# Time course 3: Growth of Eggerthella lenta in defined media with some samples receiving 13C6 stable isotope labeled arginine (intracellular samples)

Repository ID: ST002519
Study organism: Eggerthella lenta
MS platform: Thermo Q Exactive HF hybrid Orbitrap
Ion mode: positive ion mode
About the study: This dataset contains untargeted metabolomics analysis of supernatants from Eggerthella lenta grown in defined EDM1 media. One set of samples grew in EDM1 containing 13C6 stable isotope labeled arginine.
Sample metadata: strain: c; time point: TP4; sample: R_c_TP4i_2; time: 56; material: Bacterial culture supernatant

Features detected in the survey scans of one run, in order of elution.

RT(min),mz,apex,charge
10.18,348.858,5.7e4,-
10.18,193.143,4.0e4,-
10.19,60.045,3.6e5,-
10.19,128.019,8.8e4,-
10.19,214.131,7.4e4,-
10.19,159.026,4.2e4,-
10.20,214.042,5.5e4,-
10.22,196.152,5.6e4,-
10.22,100.077,3.9e4,-
10.23,90.055,5.0e5,-
10.24,214.031,3.8e5,1
10.24,214.144,2.4e5,-
10.24,86.060,2.0e5,-
10.24,215.077,4.8e4,-
10.25,95.049,4.6e5,-
10.25,116.082,4.6e4,-
10.25,272.863,3.8e4,-
10.26,214.123,1.0e5,-
10.26,196.118,5.2e4,-
10.26,236.957,4.5e4,-
10.27,159.027,4.8e4,-
10.28,74.060,2.3e5,-
10.28,197.168,1.2e5,-
10.28,118.069,6.1e4,-
10.28,206.067,4.9e4,-
10.28,178.035,4.3e4,-
10.30,60.045,4.4e5,-
10.30,61.040,2.3e5,-
10.30,110.009,1.4e5,-
10.30,214.138,5.9e4,-
10.30,228.232,5.4e4,-
10.31,142.948,1.2e5,-
10.31,196.184,7.1e4,-
10.31,74.098,3.9e4,-
10.31,173.128,3.8e4,-
10.32,214.071,3.4e5,-
10.32,214.112,2.6e5,-
10.32,214.133,6.7e4,-
10.32,105.954,6.5e4,-
10.33,214.064,1.6e5,-
10.33,214.041,8.1e4,-
10.35,105.070,1.5e5,-
10.35,106.050,5.2e4,-
10.35,98.512,4.6e4,-
10.36,214.109,4.3e5,-
10.36,214.067,3.3e5,-
10.36,70.065,2.8e5,-
10.36,61.040,2.6e5,-
10.36,196.162,2.6e5,-
10.36,97.969,2.2e5,-
10.36,84.081,1.5e5,-
10.36,196.152,6.0e4,-
10.37,84.960,3.5e5,-
10.37,215.081,1.0e5,-
10.37,196.117,5.8e4,-
10.38,158.035,6.0e4,-
10.39,87.092,2.4e5,-
10.39,74.060,2.3e5,-
10.39,231.111,1.7e5,-
10.39,196.180,1.6e5,-
10.39,216.081,1.4e5,-
10.39,196.156,1.0e5,-
10.39,215.077,6.0e4,-
10.40,95.049,4.8e5,-
10.40,196.166,3.9e5,-
10.40,103.956,1.6e5,-
10.40,105.954,6.7e4,-
10.40,159.027,4.9e4,-
10.41,64.016,7.0e4,-
10.42,214.148,4.1e5,-
10.42,60.045,3.7e5,-
10.43,70.065,3.0e5,-
10.43,86.060,2.6e5,-
10.43,105.045,2.5e5,-
10.43,88.076,2.4e5,-
10.43,101.079,1.3e5,-
10.43,119.086,9.6e4,-
10.43,118.089,6.0e4,-
10.43,106.050,5.7e4,-
10.43,218.084,4.1e4,-
10.45,213.208,1.2e5,-
10.45,214.977,1.1e5,-
10.45,78.042,6.9e4,-
10.46,196.152,6.6e4,-
10.47,214.071,4.4e5,1
10.47,151.097,4.3e4,-
10.48,60.045,4.5e5,-
10.48,74.060,2.2e5,-
10.48,492.817,4.1e4,-
10.49,100.112,1.5e5,-
10.49,216.081,1.2e5,1
10.49,218.153,4.5e4,-
10.50,231.111,1.7e5,-
10.50,562.345,6.8e4,-
10.50,106.050,6.7e4,-
10.50,158.019,6.5e4,-
10.51,95.049,4.7e5,-
10.51,215.081,1.1e5,-
10.51,196.184,6.9e4,-
10.51,215.152,4.3e4,-
10.51,88.022,4.0e4,-
10.52,60.045,3.8e5,1
10.52,213.967,4.7e4,-
10.53,118.069,4.4e4,-
10.54,196.166,3.6e5,-
10.54,213.213,1.8e5,-
10.54,214.138,6.4e4,-
10.56,196.180,1.5e5,-
10.56,214.049,7.5e4,-
10.56,204.919,5.2e4,-
10.56,298.878,4.5e4,-
10.57,95.049,4.7e5,-
10.57,198.177,2.5e5,-
10.57,74.060,2.1e5,-
10.57,119.086,7.6e4,-
10.57,562.846,5.5e4,-
10.58,90.055,5.7e5,-
10.58,167.013,4.4e5,-
10.58,86.060,3.0e5,-
10.58,143.997,2.3e5,-
10.58,118.088,5.5e4,-
10.58,206.067,4.4e4,-
10.58,323.889,4.1e4,-
10.59,60.045,4.0e5,-
10.59,61.040,3.1e5,-
10.59,97.969,2.9e5,-
10.59,214.144,2.2e5,-
10.59,182.191,4.5e4,-
10.59,218.984,4.2e4,-
10.61,106.050,5.1e4,-
10.62,177.958,9.4e4,-
10.62,214.131,8.4e4,-
10.62,197.168,6.9e4,-
10.62,136.931,4.5e4,-
10.63,90.055,5.8e5,-
10.63,74.060,2.4e5,-
10.63,87.092,1.9e5,-
10.63,196.180,1.5e5,-
10.64,105.045,2.1e5,-
10.64,214.116,1.8e5,-
10.64,84.081,1.4e5,-
10.64,214.059,1.4e5,-
10.64,215.105,1.2e5,-
10.64,214.977,1.0e5,-
10.64,213.208,1.0e5,-
10.64,218.084,4.2e4,-
10.64,168.016,4.0e4,-
10.65,95.049,5.4e5,-
10.65,198.177,2.3e5,-
10.65,101.079,1.4e5,-
10.66,230.890,5.0e4,-
10.66,220.171,4.9e4,-
10.66,215.151,4.5e4,-
10.67,228.233,3.8e4,-
10.68,214.036,1.8e5,-
10.68,88.953,3.9e4,-
10.69,214.053,6.8e4,-
10.70,215.105,1.3e5,-
10.70,159.027,6.4e4,-
10.71,142.004,2.3e5,-
10.71,214.043,7.9e4,-
10.71,216.074,7.5e4,-
10.71,133.032,6.9e4,-
10.71,195.123,5.6e4,-
10.72,90.055,5.7e5,-
10.72,120.104,3.5e5,-
10.72,74.060,2.4e5,-
10.72,139.963,1.1e5,-
10.72,106.050,6.3e4,-
10.72,181.988,4.2e4,-
10.73,216.081,1.3e5,-
10.73,196.119,6.7e4,-
10.73,271.917,6.0e4,-
10.73,200.074,5.4e4,-
10.73,214.139,5.4e4,-
10.75,213.975,6.6e4,-
10.76,214.033,4.1e5,-
10.76,198.177,2.7e5,-
10.76,158.019,6.2e4,-
10.77,61.040,2.7e5,-
10.77,119.086,8.7e4,-
10.77,214.206,5.4e4,-
10.78,70.065,2.6e5,-
10.78,214.048,8.3e4,-
10.78,158.021,7.4e4,-
10.78,149.023,4.3e4,-
10.78,462.147,4.1e4,-
10.79,74.060,2.5e5,-
10.79,86.060,2.4e5,1
10.79,198.196,6.1e4,-
10.79,288.197,3.9e4,-
10.80,214.211,6.1e4,-
10.81,61.040,2.9e5,-
10.81,214.312,4.1e4,-
10.82,95.049,5.5e5,-
10.82,196.152,7.1e4,-
10.83,214.112,2.6e5,-
10.84,60.045,5.1e5,-
10.84,214.036,2.3e5,-
10.85,70.065,2.5e5,-
10.85,87.092,1.8e5,-
10.85,198.181,1.8e5,-
10.85,214.058,1.4e5,-
10.85,106.050,6.0e4,-
10.85,140.997,4.8e4,-
10.85,200.164,3.9e4,-
10.86,90.055,5.5e5,-
10.86,105.045,2.2e5,-
10.86,214.123,1.1e5,-
10.87,213.975,5.7e4,-
10.87,215.035,4.3e4,-
10.88,215.077,5.6e4,-
10.89,84.960,6.2e5,-
10.89,214.067,3.0e5,-
10.89,119.086,7.7e4,-
10.90,90.055,5.9e5,-
10.90,60.045,4.5e5,-
10.90,86.060,3.0e5,-
10.90,61.040,2.9e5,-
10.90,195.123,5.6e4,-
10.91,214.972,2.0e5,-
10.91,213.213,1.8e5,-
10.91,105.070,1.6e5,-
10.92,200.074,4.9e4,-
10.94,214.109,3.7e5,-
10.94,196.187,4.9e4,-
10.95,86.060,2.9e5,-
10.96,105.045,2.2e5,-
10.97,114.091,4.5e5,-
10.97,198.177,2.2e5,-
10.97,87.092,1.7e5,-
10.98,214.043,5.7e4,-
10.98,106.050,4.7e4,-
10.99,86.060,3.5e5,-
10.99,74.060,2.8e5,-
10.99,196.181,1.7e5,-
10.99,214.123,8.1e4,-
10.99,198.196,6.8e4,-
11.00,60.045,4.0e5,-
11.00,61.040,3.4e5,-
11.00,101.079,1.6e5,-
11.00,196.152,7.1e4,-
11.00,196.184,6.4e4,-
11.01,214.136,8.4e4,-
11.01,214.047,7.5e4,-
11.02,214.060,1.1e5,-
11.04,214.010,3.9e4,-
11.06,95.049,5.5e5,-
11.06,61.040,3.2e5,-
11.06,78.042,6.6e4,-
11.06,228.232,4.8e4,-
11.06,199.975,4.7e4,-
11.07,74.060,2.7e5,-
11.08,60.045,5.6e5,-
11.08,86.060,3.1e5,-
11.10,213.207,1.2e5,-
11.10,214.978,1.2e5,-
11.10,197.168,9.4e4,-
11.10,215.034,4.9e4,-
11.11,95.049,5.7e5,-
11.11,84.960,5.4e5,-
11.11,120.104,3.7e5,-
11.11,100.112,1.5e5,-
11.11,198.181,1.4e5,-
11.11,214.130,7.9e4,-
11.11,196.187,5.6e4,-
11.11,518.318,4.9e4,-
11.11,195.122,4.4e4,-
11.11,213.869,4.4e4,-
11.11,159.026,3.9e4,-
11.11,200.164,3.9e4,-
11.12,214.123,1.2e5,-
11.12,214.053,1.1e5,-
11.12,119.086,7.9e4,-
11.12,200.074,6.4e4,-
11.12,214.046,6.4e4,-
11.12,196.119,5.8e4,-
11.12,213.974,4.9e4,-
11.13,214.116,1.7e5,-
11.13,200.075,7.5e4,-
11.13,214.040,7.1e4,-
11.13,100.078,3.8e4,-
11.14,214.149,3.2e5,-
11.14,218.153,4.2e4,-
11.15,90.055,5.9e5,-
11.15,84.960,4.6e5,-
11.15,74.060,3.1e5,-
11.16,61.040,3.1e5,-
11.16,196.156,1.0e5,-
11.16,215.077,6.4e4,-
11.16,287.889,4.1e4,-
11.18,159.027,5.3e4,-
11.20,95.049,5.9e5,-
11.20,90.055,4.9e5,-
11.20,214.146,4.2e5,-
11.20,158.024,1.7e5,-
11.20,196.220,6.6e4,-
11.20,146.060,4.2e4,-
11.22,198.177,2.6e5,-
11.22,105.045,2.4e5,-
11.23,214.035,3.2e5,-
11.23,214.067,2.3e5,-
11.23,231.111,1.7e5,-
11.24,217.082,4.1e4,-
11.25,453.786,4.2e4,-
11.26,84.960,4.8e5,-
11.26,70.065,2.6e5,-
11.26,196.162,2.3e5,-
11.26,84.081,1.8e5,-
11.26,128.071,1.4e5,-
11.26,84.045,1.4e5,-
11.26,216.081,1.3e5,-
11.26,196.184,8.1e4,-
11.26,215.150,5.2e4,-
11.27,60.045,4.4e5,-
11.27,88.076,3.0e5,-
11.27,106.050,6.4e4,-
11.29,213.207,1.0e5,-
11.29,119.086,8.9e4,-
11.29,78.042,6.2e4,-
11.29,177.958,4.0e4,-
11.30,86.060,4.1e5,-
11.30,97.969,3.1e5,-
11.30,105.045,2.1e5,-
11.30,102.055,1.0e5,-
11.30,197.168,8.2e4,-
11.30,132.108,5.3e4,-
11.30,228.232,5.0e4,-
11.31,214.972,1.7e5,-
11.31,214.048,9.3e4,-
11.31,214.136,6.9e4,-
11.33,214.055,1.1e5,-
11.33,214.119,1.1e5,-
11.34,60.045,4.8e5,-
11.36,200.164,4.5e4,-
11.37,78.042,6.3e4,-
11.37,106.050,5.4e4,-
11.37,215.035,5.1e4,-
11.38,214.070,5.5e5,1
11.39,74.060,3.4e5,-
11.39,196.119,6.2e4,-
11.39,159.027,5.8e4,-
11.40,114.091,4.5e5,-
11.40,84.081,1.8e5,-
11.40,215.077,5.0e4,-
11.42,60.045,3.9e5,-
11.42,214.149,3.4e5,-
11.42,215.104,1.3e5,-
11.42,214.027,1.1e5,-
11.42,196.220,6.1e4,-
11.43,196.156,6.7e4,-
11.43,214.204,6.7e4,-
11.43,198.196,6.6e4,-
11.43,291.907,4.3e4,-
11.44,105.070,1.9e5,-
11.45,196.153,8.8e4,-
11.45,106.050,5.2e4,-
11.46,216.074,6.6e4,-
11.47,60.045,5.8e5,-
11.47,86.060,4.4e5,-
11.47,215.104,1.3e5,-
11.49,61.040,3.6e5,-
11.49,84.081,1.8e5,-
11.49,159.026,5.3e4,-
11.49,230.086,4.5e4,-
11.51,132.104,7.2e4,-
11.52,214.140,8.7e4,-
11.52,172.097,3.9e4,-
11.53,214.032,4.1e5,-
11.53,114.091,3.9e5,-
11.53,119.086,7.6e4,-
11.53,214.211,5.7e4,-
11.53,562.846,5.2e4,-
11.54,60.045,4.5e5,-
11.54,74.060,3.5e5,-
11.54,84.081,2.0e5,-
11.54,214.133,5.6e4,-
11.54,195.123,5.5e4,-
11.54,75.055,4.3e4,-
11.57,60.045,3.8e5,1
11.57,61.040,3.6e5,-
11.62,88.076,2.5e5,-
11.62,196.151,5.5e4,-
11.63,158.023,1.1e5,-
11.63,106.050,6.2e4,-
11.64,120.104,3.8e5,-
11.64,74.060,3.4e5,-
11.64,214.029,3.3e5,-
11.64,231.130,8.0e4,-
11.64,169.097,5.7e4,-
11.64,196.187,4.6e4,-
11.65,214.147,4.1e5,1
11.65,105.070,2.2e5,-
11.65,195.123,6.0e4,-
11.65,182.190,4.1e4,-
11.66,86.060,4.9e5,-
11.66,88.076,2.6e5,-
11.66,78.042,8.1e4,-
11.66,214.057,7.1e4,-
11.66,98.512,6.8e4,-
